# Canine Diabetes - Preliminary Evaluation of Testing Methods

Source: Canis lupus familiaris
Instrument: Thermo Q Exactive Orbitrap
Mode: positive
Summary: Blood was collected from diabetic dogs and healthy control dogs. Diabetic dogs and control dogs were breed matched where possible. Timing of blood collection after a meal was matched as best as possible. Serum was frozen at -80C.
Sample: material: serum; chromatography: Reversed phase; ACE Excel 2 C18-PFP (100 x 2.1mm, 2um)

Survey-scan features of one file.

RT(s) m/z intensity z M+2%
59 132.1017 2.5e6 1 -
59 203.1498 9.4e6 1 -
59 148.0964 3.3e6 1 -
60 120.0654 1.8e7 1 1
61 144.1017 8.7e7 1 -
61 287.1958 2.1e6 1 -
61 309.1776 1.7e6 1 -
61 166.0835 3.3e6 1 -
61 88.0231 2.2e6 - -
62 130.0861 1.7e6 1 -
64 143.0814 1.6e6 - -
65 141.0657 6.4e6 1 3
65 161.0118 5.1e6 1 -
65 105.0385 4.2e6 1 3
65 108.0387 4.2e6 - -
65 96.5308 3.4e6 - -
65 176.9841 1.9e6 1 9
65 198.0869 1.7e6 1 -
65 99.0335 1.6e6 - -
65 116.5466 1.5e6 - -
65 87.5255 1.4e6 - -
65 181.0524 3.3e6 1 6
66 203.0343 3.8e6 1 4
66 298.1311 1.8e6 1 -
66 119.0832 2.9e6 - -
67 118.0860 8.2e8 1 -
67 72.0808 5.5e7 1 -
67 140.0678 7.4e6 1 -
68 217.1177 2.7e6 1 -
68 160.0964 3.6e6 1 -
69 132.0653 9.7e6 1 1
69 129.1020 1.5e6 1 -
69 171.0760 2.3e6 1 -
71 173.0417 1.8e6 1 -
71 146.0810 1.8e6 1 -
71 118.0498 2.8e6 1 -
72 148.0965 4.5e7 1 1
72 174.9910 4.1e6 - -
72 74.0235 1.5e6 - -
72 119.0176 5.5e6 1 2
72 103.5204 4.5e6 - -
72 130.5256 3.3e6 1 -
72 193.0016 1.6e6 1 -
72 130.0861 1.8e7 1 -
72 128.0230 2.5e6 - -
72 205.0282 1.7e6 1 -
72 135.0026 1.5e6 1 -
72 115.0284 8.8e6 1 3
72 133.0605 7.3e6 1 1
72 115.0500 2.5e6 1 -
72 155.0423 2.2e6 1 -
72 106.0231 2.1e6 - -
73 280.1383 3.4e6 1 2
73 143.0814 1.5e6 1 5
73 156.0765 4.4e6 1 2
73 219.0970 2.4e6 1 -
73 146.1173 3.6e7 1 -
73 141.0657 4.0e6 1 -
74 124.0392 1.6e6 1 -
74 144.1017 2.0e6 1 -
74 180.0685 6.7e6 1 5
75 189.1229 5.5e6 1 1
76 189.0866 6.2e6 1 1
77 148.0424 1.4e6 - -
77 219.1334 2.6e6 1 1
77 102.0549 2.1e6 1 -
78 180.0686 8.5e6 1 4
83 148.0427 2.9e6 1 -
83 133.0316 1.9e7 1 5
83 166.0529 3.7e6 - -
83 172.0399 2.3e6 1 -
83 150.0580 1.9e8 1 5
83 104.0527 6.8e6 1 5
83 141.9584 5.6e6 1 -
83 83.0603 1.6e6 - -
84 267.0580 3.1e6 1 1
84 245.0761 3.4e6 1 1
84 186.1120 2.4e6 1 -
84 171.5336 1.5e6 - -
86 134.0810 3.1e7 1 1
86 156.0627 2.5e6 1 -
91 130.0974 3.1e6 1 -
92 274.1026 7.3e7 1 2
92 142.0609 1.9e7 1 -
92 547.1986 3.8e6 1 5
93 123.0552 1.3e7 - -
93 141.0657 3.7e6 - -
93 244.0922 3.6e6 1 1
93 112.0504 2.3e6 1 -
94 146.0921 5.6e6 1 -
106 152.0316 3.1e6 1 -
106 169.0353 6.2e6 1 1
106 130.0498 4.9e7 1 1
106 134.5336 2.8e6 1 3
107 132.0652 9.1e6 1 -
107 204.0974 4.1e6 - -
108 142.0973 1.4e6 1 -
109 200.0913 2.0e6 1 1
111 168.0652 4.0e6 1 1
111 114.0549 1.7e6 1 -
115 139.0500 2.3e6 1 -
117 155.0812 1.4e7 1 -
117 128.0704 2.1e6 1 -
117 137.0456 4.8e7 1 -
118 159.0274 3.9e6 1 -
118 182.1033 2.5e6 1 -
118 295.0655 2.4e6 1 -
125 87.0441 1.7e6 1 -
126 142.0609 9.8e6 1 -
126 258.1078 8.6e6 1 1
129 112.0504 9.5e6 1 -
129 228.0971 3.2e6 1 1
129 455.1876 1.7e6 1 4
129 116.0705 3.8e6 1 -
129 160.0964 4.4e6 1 -
130 250.0790 1.4e6 1 -
131 132.1016 4.2e8 1 -
131 86.0963 2.9e7 1 -
131 154.0834 3.8e6 1 -
131 133.0990 1.5e6 - -
132 134.1052 1.5e6 1 -
133 130.0500 1.0e7 - -
133 220.0996 1.6e7 1 5
135 101.0233 1.6e6 1 -
136 128.0454 4.2e6 1 -
136 244.0922 1.9e6 1 1
138 122.0362 2.2e6 - -
138 110.5282 1.8e6 1 3
141 147.0761 1.4e6 1 -
145 153.0404 6.0e6 1 -
147 142.1643 2.9e7 1 -
147 141.1580 3.3e6 - -
148 154.0834 9.9e6 1 -
148 132.1017 7.5e8 1 -
148 86.0963 4.7e7 1 -
148 133.0990 2.5e6 - -
148 91.1131 1.8e6 - -
149 138.1217 3.3e7 - -
150 134.1052 2.5e6 - -
150 166.0719 2.3e6 1 -
168 160.1329 2.1e6 - -
170 258.1078 3.1e6 1 -
170 139.0501 2.0e6 1 -
170 159.9688 3.4e6 - -
171 162.0580 8.6e6 1 5
198 88.0232 2.7e6 - -
200 123.0438 1.8e6 1 -
201 182.0808 1.6e8 1 1
201 165.0543 1.4e7 1 1
201 188.1006 1.1e7 1 -
201 204.0626 9.2e6 1 -
201 136.0755 8.9e6 1 -
201 79.0179 3.5e6 1 -
203 140.0680 1.5e6 1 -
222 214.1068 2.0e6 1 1
222 164.0736 4.2e6 1 5
222 147.0471 5.7e6 1 5
273 204.1226 1.9e7 1 -
276 143.9965 2.4e6 - -
296 100.0756 2.0e6 - -
305 84.9597 1.7e6 - -
307 102.9702 2.9e6 - -
307 148.9756 1.4e6 1 -
308 120.9807 1.4e6 - -
353 229.1540 4.5e6 1 1
354 198.2086 2.6e7 2 -
354 132.4750 1.3e7 3 -
354 395.4097 2.1e6 1 3
357 182.9848 2.9e6 - -
359 174.1233 2.3e6 1 -
365 137.0456 2.4e7 1 -
366 269.0873 1.3e7 1 1
366 291.0691 2.4e6 1 2
367 234.1152 2.7e6 1 4
372 99.5311 7.3e6 - -
373 284.0981 3.4e6 1 -
373 306.0797 2.7e6 1 -
374 131.0490 2.9e6 1 -
374 172.1057 4.1e7 1 1
374 188.0676 4.6e6 1 -
374 126.1006 4.4e6 - -
374 103.0539 2.3e6 1 -
374 171.1022 1.7e6 - -
374 166.0859 6.4e8 1 1
374 120.0806 8.8e7 1 -
374 83.0603 7.4e6 - -
374 149.0594 4.3e6 1 -
375 125.9861 4.3e6 - -
381 140.0452 1.5e7 1 -
381 256.0920 2.2e6 - -
381 278.0739 1.4e6 1 -
383 212.0911 7.7e6 1 1
386 157.0832 2.0e6 1 -
387 146.1172 1.4e6 1 -
389 209.0915 3.5e7 1 1
389 192.0650 3.4e6 1 1
389 140.0679 2.5e6 1 -
391 157.0832 1.9e6 1 -
397 220.1174 7.4e6 1 1
398 219.7114 1.5e6 1 -
399 217.1042 2.7e6 1 1
399 195.1222 2.3e6 1 1
400 218.1382 4.9e6 1 1
400 81.5205 4.2e6 - -
403 146.1173 6.1e6 1 -
409 135.1013 1.6e6 1 -
410 189.1018 1.7e6 1 -
411 177.1018 7.0e6 1 1
411 160.0754 6.6e6 1 -
413 251.0768 1.5e6 1 -
413 81.5204 5.2e6 - -
415 81.5204 5.4e6 - -
416 130.0649 3.2e7 1 -
416 81.5204 5.5e6 - -
420 195.1124 1.5e6 1 -
422 81.5204 5.6e6 - -
424 114.0912 5.8e6 1 -
424 210.0755 2.3e6 1 1
425 81.5204 5.7e6 - -
426 81.5204 6.0e6 - -
429 81.5204 6.2e6 - -
431 81.5204 6.1e6 - -
432 134.0962 5.1e6 1 -
433 81.5204 6.2e6 - -
435 81.5204 6.9e6 - -
439 81.5204 6.8e6 - -
440 150.1274 2.4e6 1 -
440 261.1438 2.7e6 1 1
440 98.5120 4.5e6 - -
443 90.5258 2.1e7 - -
446 240.0318 2.9e6 1 4
446 202.0858 2.8e7 1 1
449 81.5204 7.6e6 - -
451 229.1176 4.2e6 1 1
451 218.0806 5.2e6 1 1
451 149.1169 1.7e6 - -
453 171.0988 2.4e6 - -
453 91.0273 1.5e6 - -
454 174.0545 1.4e7 1 1
454 146.0597 1.6e6 1 -
456 229.1176 9.8e6 1 1
457 230.0972 1.4e6 - -
457 208.1150 1.2e8 1 -
457 191.0889 2.6e7 1 -
458 205.0967 9.4e8 1 1
458 188.0702 2.3e8 1 -
458 83.0603 1.5e7 - -
458 409.1858 1.1e7 1 6
458 146.0597 4.3e6 1 -
458 132.0806 3.2e6 1 -
458 412.2047 3.0e6 1 3
458 289.0489 1.6e6 1 -
458 74.0235 1.5e6 1 -
458 227.0784 1.1e7 1 -
458 159.0913 6.3e6 1 -
458 130.0645 4.8e6 1 -
458 117.0562 2.0e6 1 -
458 118.0648 1.9e6 1 -
458 144.0805 1.8e6 1 -
458 118.0860 3.7e6 - -
458 160.0755 1.9e6 - -
458 190.0760 1.8e6 - -
458 163.0520 1.4e6 - -
459 167.0124 6.0e6 - -
459 111.0390 9.5e6 - -
459 81.5204 5.6e6 - -
460 140.0679 1.6e6 1 -
461 190.0494 2.3e7 1 1
462 225.1227 1.9e6 1 1
462 261.1226 2.0e6 1 -
466 138.0911 1.5e6 1 -
473 198.1060 3.6e7 1 1
473 180.0697 2.0e6 2 -
479 263.1019 2.4e6 1 2
483 174.1121 1.9e6 1 -
486 217.0967 5.4e7 1 1
486 220.1153 7.6e6 1 1
486 144.0804 4.4e6 1 -
487 246.1693 5.0e6 1 1
494 174.1121 1.1e7 1 1
494 147.5596 2.4e6 1 2
494 128.1068 1.7e6 1 -
494 234.1310 1.8e6 1 -
496 194.0808 3.2e6 1 1
505 194.1148 1.8e6 - -
505 169.0756 1.8e6 1 -
507 206.0841 8.4e6 1 4
507 163.5456 2.4e6 2 -
511 134.0446 2.3e7 1 1
511 149.5207 8.7e6 1 2
511 178.0342 4.8e6 1 1
511 138.0128 1.9e6 - -
514 89.5066 1.5e6 - -
516 251.1020 1.8e6 1 2
517 138.0547 2.6e6 1 -
517 120.0443 2.0e6 1 -
519 89.5066 1.4e6 - -
520 212.1177 2.5e6 1 1
521 167.0827 9.6e6 1 -
521 89.5066 1.4e6 - -
525 89.5066 1.4e6 - -
526 185.1144 1.3e7 1 1
526 142.0699 1.4e6 - -
526 163.1325 1.6e7 1 1
526 180.1590 1.9e6 1 -
526 107.0701 1.7e6 1 -
526 208.0963 2.0e6 1 -
532 233.0914 2.5e6 1 -
535 239.0883 1.8e6 1 2
535 89.5066 1.4e6 - -
540 89.5066 1.4e6 - -
541 89.5066 1.5e6 - -
542 89.5066 1.5e6 - -
543 178.0858 3.6e7 1 1
543 132.0805 1.0e7 1 -
548 89.5066 1.4e6 - -
551 89.5066 1.4e6 - -
552 247.1070 2.7e6 1 3
552 352.1645 2.2e6 1 4
553 155.0594 2.1e6 2 -
554 206.0807 1.8e6 1 -
554 89.5066 1.4e6 - -
557 81.5204 1.1e7 - -
557 104.0300 1.7e6 - -
557 102.0338 6.6e7 - -
557 102.5351 5.7e6 - -
557 89.5066 1.6e6 - -
559 171.1488 2.3e6 1 -
559 89.5066 1.4e6 - -
561 213.1091 3.5e6 1 1
561 191.1273 3.6e6 1 -
562 89.5066 1.4e6 - -
563 89.5066 1.4e6 - -
567 89.5066 1.4e6 - -
569 89.5066 1.4e6 - -
572 89.5066 1.4e6 - -
573 89.5066 1.4e6 - -
575 214.0857 1.5e6 1 -
575 89.5066 1.5e6 - -
580 89.5066 1.6e6 - -
583 89.5066 1.5e6 - -
586 89.5066 1.4e6 - -
587 89.5066 1.5e6 - -
591 176.0702 1.7e6 1 -
593 89.5066 1.4e6 - -
594 231.0757 2.0e6 1 2
596 89.5066 1.5e6 - -
600 153.0255 3.0e6 2 -
600 182.0808 8.1e7 1 1
600 83.0603 1.2e7 1 -
600 173.5389 1.2e7 2 -
600 226.0703 8.8e6 1 1
600 165.0543 6.3e6 1 1
600 136.0755 5.2e6 1 -
600 180.0653 3.0e6 1 -
600 245.0437 1.8e6 2 -
600 151.5440 1.8e6 2 -
600 162.0308 1.6e6 2 -
604 89.5066 1.4e6 - -
606 195.1375 1.8e6 1 -
610 213.1456 1.4e6 1 -
610 89.5066 1.5e6 - -
612 89.5066 1.4e6 - -
617 89.5066 1.4e6 - -
620 335.2206 1.5e6 1 3
620 353.2313 1.5e6 1 4
623 89.5066 1.4e6 - -
633 244.1900 2.9e6 1 1
633 190.0857 2.2e6 1 -
640 237.0862 1.7e6 1 2
650 122.5469 9.7e6 - -
650 94.0450 1.8e6 1 -
652 147.0676 3.6e6 - -
652 135.5597 1.9e6 - -
652 169.0624 1.8e6 2 -
652 130.0861 2.6e7 1 -
652 132.1016 1.5e7 1 -
652 176.0913 1.1e7 1 1
652 158.0808 2.0e6 1 -
653 126.5544 3.4e6 - -
656 331.2468 4.2e6 1 2
656 140.0679 1.5e6 1 -
657 295.2259 1.7e6 1 3
657 226.1269 1.5e6 2 -
664 353.2288 1.4e6 1 3
664 331.2468 6.1e6 1 3
664 226.1269 1.5e6 2 -
668 163.1113 5.0e6 1 -
677 250.1769 8.1e6 - -
679 228.1952 1.0e7 1 1
685 165.5415 7.8e6 2 -
685 210.0755 5.3e6 1 1
685 145.0282 2.0e6 - -
685 164.0704 2.0e6 1 -
685 143.5466 1.4e6 - -
685 166.0859 5.8e7 1 1
685 120.0806 8.2e6 1 -
686 279.0925 3.2e6 1 2
687 249.0862 2.6e7 1 1
687 205.0967 2.0e7 1 1
